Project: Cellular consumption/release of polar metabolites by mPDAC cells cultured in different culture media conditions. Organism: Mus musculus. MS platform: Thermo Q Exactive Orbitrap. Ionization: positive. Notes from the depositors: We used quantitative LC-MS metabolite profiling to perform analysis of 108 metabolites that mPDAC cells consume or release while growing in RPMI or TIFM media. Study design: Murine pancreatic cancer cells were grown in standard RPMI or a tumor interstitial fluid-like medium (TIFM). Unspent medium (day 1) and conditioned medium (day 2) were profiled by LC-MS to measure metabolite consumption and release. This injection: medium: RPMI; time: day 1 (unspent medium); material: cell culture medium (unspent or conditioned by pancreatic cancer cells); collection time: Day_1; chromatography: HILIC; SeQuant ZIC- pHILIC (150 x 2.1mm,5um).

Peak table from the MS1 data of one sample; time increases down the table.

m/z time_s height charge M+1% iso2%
99.431 327 4.0e4 - - -
167.084 328 6.0e5 - - -
131.049 328 5.9e5 - - -
331.166 328 1.1e5 - - -
251.077 328 1.0e5 - - -
315.159 328 9.4e4 - - -
159.491 328 9.4e4 - - -
469.808 328 7.2e4 - - -
865.332 328 6.9e4 - - -
159.113 328 6.5e4 - - -
232.649 328 6.3e4 - - -
437.021 328 6.3e4 - - -
152.945 328 6.2e4 - - -
264.160 328 6.1e4 - - -
541.360 328 5.7e4 - - -
89.217 328 5.5e4 - - -
87.603 328 5.4e4 - - -
109.809 328 5.0e4 - - -
109.253 328 4.9e4 - - -
271.363 328 4.4e4 - - -
166.104 329 2.1e5 - - -
250.043 329 1.9e5 - - -
172.076 329 1.4e5 - - -
135.076 329 1.1e5 - - -
208.138 329 9.2e4 - - -
148.076 329 8.7e4 - - -
103.087 329 7.4e4 - - -
371.316 329 7.4e4 - - -
247.141 329 7.4e4 - - -
540.537 329 6.4e4 - - -
108.151 329 5.9e4 - - -
121.078 329 5.2e4 - - -
411.560 329 5.1e4 - - -
256.176 329 5.0e4 - - -
115.971 329 4.0e4 - - -
166.077 330 5.6e5 - - -
166.066 330 2.4e5 - - -
137.083 330 2.1e5 - - -
352.322 330 8.9e4 - - -
487.990 330 8.8e4 - - -
